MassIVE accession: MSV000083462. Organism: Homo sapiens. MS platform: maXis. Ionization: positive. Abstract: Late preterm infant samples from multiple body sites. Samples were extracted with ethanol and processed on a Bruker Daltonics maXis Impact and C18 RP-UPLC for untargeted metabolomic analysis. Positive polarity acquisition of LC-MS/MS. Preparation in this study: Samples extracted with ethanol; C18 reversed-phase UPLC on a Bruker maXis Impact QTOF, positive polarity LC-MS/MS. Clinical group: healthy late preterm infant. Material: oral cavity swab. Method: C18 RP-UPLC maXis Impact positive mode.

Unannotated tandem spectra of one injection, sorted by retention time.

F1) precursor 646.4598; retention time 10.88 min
99.081: I = 38, 115.077: I = 59, 117.092: I = 71, 157.122: I = 40, 174.073: I = 45, 175.135: I = 72, 186.125: I = 37, 233.175: I = 37, 264.270: I = 39, 313.200: I = 30, 337.106: I = 39, 351.225: I = 34, 371.243: I = 36, 380.249: I = 49, 387.236: I = 44, 389.253: I = 70, 409.274: I = 41, 438.292: I = 73, 445.280: I = 32, 447.294: I = 91, 448.294: I = 37, 467.308: I = 34, 505.339: I = 100, 525.355: I = 36, 554.373: I = 32, 563.380: I = 62, 564.384: I = 38, 621.417: I = 55

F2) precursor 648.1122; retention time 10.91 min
115.076: I = 3, 117.092: I = 5, 174.073: I = 2, 175.133: I = 2, 186.125: I = 2, 249.064: I = 3, 313.199: I = 2, 337.107: I = 3, 351.228: I = 3, 380.247: I = 4, 387.237: I = 2, 389.251: I = 7, 409.269: I = 5, 409.770: I = 2, 438.290: I = 6, 438.793: I = 2, 445.280: I = 2, 447.296: I = 7, 448.296: I = 2, 467.311: I = 5, 467.812: I = 2, 496.334: I = 3, 505.338: I = 8, 506.342: I = 2, 563.380: I = 6, 564.384: I = 2, 621.420: I = 5, 648.112: I = 100

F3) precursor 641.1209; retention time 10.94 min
115.076: I = 56, 117.092: I = 88, 157.104: I = 29, 157.124: I = 35, 175.132: I = 57, 186.125: I = 50, 233.177: I = 32, 331.212: I = 33, 351.227: I = 37, 380.247: I = 43, 387.237: I = 29, 389.252: I = 100, 409.270: I = 67, 429.283: I = 27, 438.292: I = 80, 438.793: I = 34, 445.281: I = 32, 447.295: I = 96, 467.311: I = 68, 467.812: I = 32, 496.335: I = 42, 503.324: I = 29, 505.338: I = 95, 563.376: I = 68, 621.422: I = 65, 638.096: I = 67, 638.432: I = 65, 638.764: I = 35

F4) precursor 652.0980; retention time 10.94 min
174.073: I = 4, 175.071: I = 2, 203.094: I = 3, 209.032: I = 2, 232.115: I = 3, 249.063: I = 4, 261.137: I = 3, 307.105: I = 4, 337.105: I = 7, 365.146: I = 3, 423.191: I = 3, 447.296: I = 3, 505.336: I = 3, 563.381: I = 4, 597.315: I = 2, 621.422: I = 4, 648.112: I = 7, 648.447: I = 71, 648.780: I = 100, 649.116: I = 56, 649.449: I = 19, 649.782: I = 7

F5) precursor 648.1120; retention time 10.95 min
115.076: I = 2, 117.092: I = 5, 157.105: I = 2, 175.134: I = 3, 186.125: I = 2, 233.175: I = 3, 313.199: I = 2, 331.209: I = 2, 351.226: I = 2, 371.242: I = 3, 380.249: I = 4, 389.252: I = 6, 409.270: I = 5, 409.772: I = 3, 438.290: I = 5, 438.792: I = 2, 447.294: I = 9, 467.312: I = 5, 467.814: I = 2, 496.333: I = 4, 505.338: I = 7, 506.338: I = 2, 525.356: I = 3, 554.374: I = 2, 563.378: I = 7, 621.422: I = 7, 622.427: I = 3, 648.112: I = 100

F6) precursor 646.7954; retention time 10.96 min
115.077: I = 23, 117.092: I = 62, 157.105: I = 26, 175.134: I = 45, 186.125: I = 30, 233.175: I = 23, 313.201: I = 28, 331.211: I = 25, 351.228: I = 30, 371.244: I = 26, 380.248: I = 46, 389.254: I = 83, 409.269: I = 61, 409.771: I = 30, 429.284: I = 23, 438.292: I = 65, 438.792: I = 29, 447.295: I = 100, 448.298: I = 25, 467.312: I = 51, 467.815: I = 28, 496.334: I = 47, 496.834: I = 23, 505.337: I = 88, 525.352: I = 30, 563.381: I = 72, 621.423: I = 78, 622.428: I = 25

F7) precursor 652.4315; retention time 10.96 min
174.073: I = 11, 175.071: I = 4, 203.093: I = 9, 209.031: I = 6, 211.029: I = 4, 232.115: I = 12, 247.048: I = 7, 249.063: I = 9, 261.136: I = 6, 305.095: I = 5, 307.104: I = 7, 337.107: I = 14, 365.149: I = 7, 389.252: I = 4, 423.192: I = 6, 447.297: I = 4, 481.231: I = 7, 505.340: I = 9, 539.274: I = 6, 563.376: I = 7, 597.321: I = 6, 621.423: I = 7, 648.448: I = 14, 648.781: I = 87, 649.115: I = 100, 649.450: I = 51, 649.784: I = 10, 650.120: I = 4

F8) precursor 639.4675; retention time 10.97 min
99.081: I = 25, 115.076: I = 36, 117.092: I = 77, 157.104: I = 31, 157.121: I = 24, 175.134: I = 55, 186.125: I = 42, 233.176: I = 37, 313.202: I = 25, 331.210: I = 28, 351.226: I = 34, 371.243: I = 31, 380.248: I = 43, 389.254: I = 88, 409.269: I = 80, 409.773: I = 24, 438.291: I = 71, 438.794: I = 34, 447.295: I = 100, 448.298: I = 23, 467.311: I = 70, 467.816: I = 33, 496.334: I = 45, 496.839: I = 25, 505.338: I = 83, 554.374: I = 26, 563.378: I = 49, 621.420: I = 54

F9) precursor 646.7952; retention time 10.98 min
117.092: I = 57, 175.134: I = 39, 186.125: I = 32, 233.176: I = 24, 313.200: I = 38, 331.210: I = 26, 371.242: I = 28, 380.249: I = 41, 380.750: I = 24, 389.253: I = 76, 409.270: I = 63, 409.772: I = 27, 438.292: I = 61, 438.793: I = 31, 447.295: I = 100, 448.300: I = 23, 467.311: I = 48, 467.813: I = 34, 496.334: I = 40, 496.835: I = 26, 505.338: I = 83, 506.342: I = 23, 525.355: I = 29, 554.376: I = 26, 563.381: I = 76, 564.380: I = 26, 621.420: I = 79, 622.426: I = 25

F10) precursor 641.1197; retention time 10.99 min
115.077: I = 29, 117.092: I = 78, 157.123: I = 33, 175.134: I = 51, 186.125: I = 38, 233.177: I = 30, 313.200: I = 33, 331.212: I = 33, 351.227: I = 28, 371.241: I = 28, 380.248: I = 63, 389.254: I = 93, 409.270: I = 66, 409.772: I = 28, 438.290: I = 60, 438.792: I = 27, 447.295: I = 100, 448.297: I = 24, 467.311: I = 60, 467.814: I = 21, 496.334: I = 41, 505.338: I = 87, 525.357: I = 27, 554.376: I = 23, 563.379: I = 54, 564.382: I = 21, 621.421: I = 52, 638.428: I = 21

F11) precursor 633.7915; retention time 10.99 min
79.065: I = 8, 81.032: I = 11, 87.046: I = 36, 99.081: I = 43, 101.095: I = 10, 108.087: I = 100, 115.076: I = 40, 117.092: I = 69, 137.108: I = 60, 157.123: I = 46, 166.128: I = 41, 175.133: I = 59, 186.125: I = 11, 195.152: I = 16, 233.177: I = 36, 291.217: I = 11, 313.198: I = 13, 331.213: I = 21, 389.255: I = 28, 429.283: I = 16, 447.294: I = 51, 448.296: I = 9, 487.328: I = 15, 505.337: I = 52, 563.373: I = 24, 564.385: I = 9, 621.423: I = 29, 622.422: I = 10

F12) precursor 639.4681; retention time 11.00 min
115.076: I = 18, 117.092: I = 57, 157.104: I = 28, 157.123: I = 23, 175.134: I = 47, 186.127: I = 25, 233.177: I = 25, 313.199: I = 29, 331.209: I = 20, 351.228: I = 30, 371.242: I = 20, 380.247: I = 41, 380.754: I = 18, 389.252: I = 66, 409.269: I = 60, 409.771: I = 23, 438.291: I = 78, 438.793: I = 36, 447.296: I = 100, 448.298: I = 21, 467.312: I = 55, 496.333: I = 39, 496.835: I = 25, 505.336: I = 55, 525.354: I = 30, 525.853: I = 18, 563.379: I = 43, 621.420: I = 37

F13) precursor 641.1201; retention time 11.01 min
117.092: I = 79, 157.104: I = 26, 157.122: I = 25, 175.134: I = 54, 186.125: I = 25, 233.177: I = 34, 313.201: I = 36, 331.210: I = 33, 351.227: I = 29, 371.243: I = 25, 380.248: I = 45, 389.251: I = 83, 409.270: I = 77, 409.769: I = 32, 438.292: I = 72, 438.791: I = 27, 447.295: I = 100, 448.299: I = 22, 467.311: I = 58, 467.814: I = 34, 496.333: I = 48, 496.831: I = 25, 505.336: I = 81, 525.355: I = 32, 554.373: I = 23, 563.377: I = 76, 621.423: I = 65, 622.426: I = 23

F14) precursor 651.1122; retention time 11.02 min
648.113: I = 94, 648.447: I = 100, 648.781: I = 68, 649.116: I = 29, 649.450: I = 9

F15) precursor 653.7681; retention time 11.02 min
117.092: I = 37, 174.074: I = 92, 203.094: I = 89, 204.095: I = 33, 209.033: I = 61, 232.114: I = 40, 233.115: I = 32, 247.049: I = 45, 249.062: I = 87, 251.058: I = 31, 261.138: I = 52, 289.096: I = 33, 305.095: I = 48, 307.105: I = 67, 337.107: I = 63, 365.146: I = 80, 389.252: I = 37, 423.191: I = 48, 447.295: I = 61, 481.234: I = 44, 505.338: I = 78, 539.275: I = 53, 563.377: I = 88, 564.384: I = 32, 597.315: I = 42, 599.312: I = 29, 621.423: I = 100, 622.420: I = 35

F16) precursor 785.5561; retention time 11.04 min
115.112: I = 8, 115.963: I = 1, 117.093: I = 2, 173.155: I = 14, 174.155: I = 1, 175.134: I = 1, 185.135: I = 3, 214.159: I = 3, 231.195: I = 4, 243.177: I = 2, 369.264: I = 1, 372.245: I = 1, 429.284: I = 3, 485.347: I = 1, 487.333: I = 1, 677.490: I = 1, 783.090: I = 1, 783.867: I = 1, 785.557: I = 100

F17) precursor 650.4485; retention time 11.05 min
447.294: I = 3, 505.338: I = 2, 563.378: I = 2, 621.420: I = 2, 648.112: I = 91, 648.447: I = 100, 648.781: I = 58

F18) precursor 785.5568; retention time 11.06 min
59.053: I = 1, 81.033: I = 2, 99.081: I = 1, 115.073: I = 1, 115.113: I = 7, 117.093: I = 3, 159.138: I = 1, 173.155: I = 12, 174.156: I = 1, 185.136: I = 5, 214.158: I = 2, 231.195: I = 4, 232.201: I = 1, 289.236: I = 1, 337.108: I = 1, 371.245: I = 2, 387.270: I = 1, 427.302: I = 1, 429.285: I = 1, 487.326: I = 1, 543.382: I = 1, 733.505: I = 1, 737.507: I = 1, 783.088: I = 1, 785.557: I = 100

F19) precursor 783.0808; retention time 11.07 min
115.112: I = 50, 116.115: I = 6, 117.093: I = 22, 173.154: I = 100, 174.157: I = 25, 175.130: I = 12, 185.135: I = 21, 214.157: I = 23, 231.197: I = 33, 233.174: I = 8, 243.177: I = 11, 289.238: I = 6, 347.283: I = 7, 371.250: I = 10, 429.283: I = 11, 485.352: I = 8, 487.318: I = 7, 561.409: I = 6, 619.447: I = 8, 648.119: I = 7, 648.445: I = 7, 648.785: I = 8

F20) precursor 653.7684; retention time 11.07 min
99.082: I = 27, 155.081: I = 29, 174.074: I = 77, 175.135: I = 30, 203.094: I = 58, 207.018: I = 33, 209.032: I = 50, 232.116: I = 46, 233.112: I = 29, 247.050: I = 65, 249.064: I = 100, 261.136: I = 35, 305.091: I = 38, 307.106: I = 46, 337.107: I = 52, 365.146: I = 60, 367.145: I = 34, 389.253: I = 43, 423.188: I = 59, 425.187: I = 31, 447.294: I = 54, 481.232: I = 43, 505.338: I = 59, 539.274: I = 53, 563.380: I = 71, 597.320: I = 44, 621.421: I = 72, 622.436: I = 25

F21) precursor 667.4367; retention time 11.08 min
115.077: I = 47, 117.093: I = 31, 174.074: I = 52, 175.069: I = 48, 175.134: I = 29, 203.094: I = 100, 204.093: I = 42, 232.114: I = 90, 261.135: I = 65, 262.134: I = 29, 290.156: I = 81, 365.141: I = 40, 380.246: I = 35, 388.212: I = 32, 389.251: I = 50, 397.225: I = 38, 409.268: I = 54, 427.240: I = 29, 447.296: I = 40, 455.262: I = 43, 467.311: I = 35, 496.336: I = 37, 563.381: I = 53, 619.411: I = 35, 621.427: I = 44, 648.116: I = 57, 648.447: I = 70, 648.784: I = 44

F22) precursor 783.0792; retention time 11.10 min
81.032: I = 8, 99.082: I = 5, 115.112: I = 48, 117.092: I = 24, 173.155: I = 100, 174.159: I = 10, 175.136: I = 16, 185.136: I = 17, 214.156: I = 8, 231.195: I = 25, 232.197: I = 6, 233.178: I = 9, 243.177: I = 8, 289.238: I = 10, 291.216: I = 6, 311.216: I = 5, 313.206: I = 5, 387.271: I = 6, 427.316: I = 7, 445.315: I = 7, 487.332: I = 5

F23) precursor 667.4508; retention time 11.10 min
99.082: I = 3, 115.075: I = 6, 117.092: I = 3, 174.073: I = 11, 175.134: I = 4, 186.124: I = 4, 203.094: I = 6, 232.115: I = 5, 261.136: I = 8, 365.144: I = 4, 387.239: I = 7, 389.254: I = 6, 409.264: I = 4, 423.190: I = 4, 426.244: I = 4, 438.289: I = 7, 445.279: I = 4, 447.296: I = 7, 455.257: I = 4, 467.312: I = 5, 496.334: I = 5, 505.340: I = 10, 525.353: I = 4, 563.383: I = 6, 621.424: I = 8, 648.112: I = 5, 648.455: I = 5, 667.461: I = 100

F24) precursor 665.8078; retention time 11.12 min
99.080: I = 33, 115.076: I = 58, 117.092: I = 100, 175.132: I = 55, 203.095: I = 40, 233.177: I = 32, 261.134: I = 35, 290.155: I = 34, 313.200: I = 38, 380.248: I = 62, 389.251: I = 67, 409.268: I = 69, 409.771: I = 38, 438.290: I = 65, 445.280: I = 33, 447.298: I = 76, 466.298: I = 42, 467.310: I = 40, 496.336: I = 44, 503.324: I = 58, 505.336: I = 74, 525.362: I = 44, 554.374: I = 40, 561.360: I = 39, 563.382: I = 56, 619.413: I = 33, 621.422: I = 82, 663.469: I = 51

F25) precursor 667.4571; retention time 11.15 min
115.076: I = 4, 117.093: I = 4, 174.072: I = 3, 175.134: I = 5, 186.125: I = 3, 261.136: I = 2, 331.206: I = 3, 380.244: I = 5, 387.237: I = 4, 389.252: I = 7, 408.261: I = 3, 409.272: I = 5, 409.767: I = 3, 429.285: I = 3, 438.289: I = 6, 445.276: I = 4, 447.294: I = 9, 467.311: I = 6, 467.815: I = 3, 496.332: I = 5, 503.319: I = 3, 505.338: I = 7, 525.353: I = 3, 561.365: I = 3, 563.378: I = 6, 621.422: I = 7, 622.428: I = 3, 667.459: I = 100

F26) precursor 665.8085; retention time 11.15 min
99.082: I = 21, 115.075: I = 30, 117.092: I = 48, 175.134: I = 44, 186.126: I = 23, 233.174: I = 32, 313.201: I = 29, 331.208: I = 25, 351.226: I = 31, 371.239: I = 20, 380.247: I = 38, 387.239: I = 27, 389.251: I = 65, 408.761: I = 20, 409.269: I = 41, 409.773: I = 21, 438.293: I = 46, 447.294: I = 100, 467.312: I = 43, 496.333: I = 36, 505.337: I = 62, 525.357: I = 29, 561.364: I = 32, 563.379: I = 54, 564.381: I = 23, 621.421: I = 51, 622.427: I = 23, 663.466: I = 27

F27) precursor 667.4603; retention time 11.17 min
115.076: I = 3, 117.091: I = 4, 175.134: I = 3, 186.124: I = 2, 233.177: I = 3, 313.200: I = 3, 380.249: I = 4, 387.237: I = 2, 389.251: I = 7, 409.270: I = 5, 409.771: I = 2, 429.284: I = 2, 438.289: I = 6, 438.792: I = 3, 445.277: I = 2, 447.295: I = 7, 448.299: I = 2, 467.311: I = 5, 467.812: I = 3, 496.334: I = 4, 496.834: I = 2, 503.322: I = 2, 505.335: I = 5, 525.354: I = 3, 563.378: I = 5, 621.422: I = 7, 622.424: I = 3, 667.459: I = 100

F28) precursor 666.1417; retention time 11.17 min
99.081: I = 24, 115.077: I = 35, 117.092: I = 48, 157.122: I = 23, 175.134: I = 48, 186.125: I = 28, 233.174: I = 31, 313.197: I = 27, 331.208: I = 30, 351.224: I = 26, 371.242: I = 23, 380.251: I = 29, 389.253: I = 67, 409.270: I = 52, 409.772: I = 29, 438.290: I = 61, 438.791: I = 33, 445.279: I = 25, 447.296: I = 100, 448.298: I = 23, 467.314: I = 59, 467.816: I = 32, 496.331: I = 38, 505.338: I = 76, 525.355: I = 28, 554.377: I = 26, 563.379: I = 54, 621.419: I = 59

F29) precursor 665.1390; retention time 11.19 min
115.077: I = 26, 117.092: I = 66, 157.104: I = 31, 175.134: I = 51, 186.125: I = 34, 313.199: I = 32, 331.211: I = 25, 351.225: I = 34, 371.244: I = 27, 380.249: I = 57, 380.750: I = 23, 389.251: I = 78, 409.270: I = 76, 409.770: I = 38, 429.286: I = 22, 438.291: I = 74, 438.790: I = 36, 447.295: I = 100, 467.312: I = 65, 467.815: I = 27, 496.332: I = 54, 496.833: I = 32, 505.336: I = 87, 525.355: I = 35, 554.378: I = 39, 563.378: I = 63, 621.424: I = 76, 622.427: I = 31

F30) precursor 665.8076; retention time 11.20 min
99.082: I = 36, 115.076: I = 25, 117.092: I = 76, 157.123: I = 21, 175.134: I = 53, 186.125: I = 35, 233.175: I = 30, 313.200: I = 24, 351.227: I = 37, 371.242: I = 39, 380.249: I = 57, 389.252: I = 77, 409.268: I = 62, 409.771: I = 30, 438.291: I = 80, 438.792: I = 36, 447.295: I = 100, 448.300: I = 24, 467.313: I = 53, 467.813: I = 29, 496.333: I = 53, 496.833: I = 28, 505.338: I = 86, 525.355: I = 29, 554.376: I = 25, 563.379: I = 65, 621.421: I = 78, 622.424: I = 28
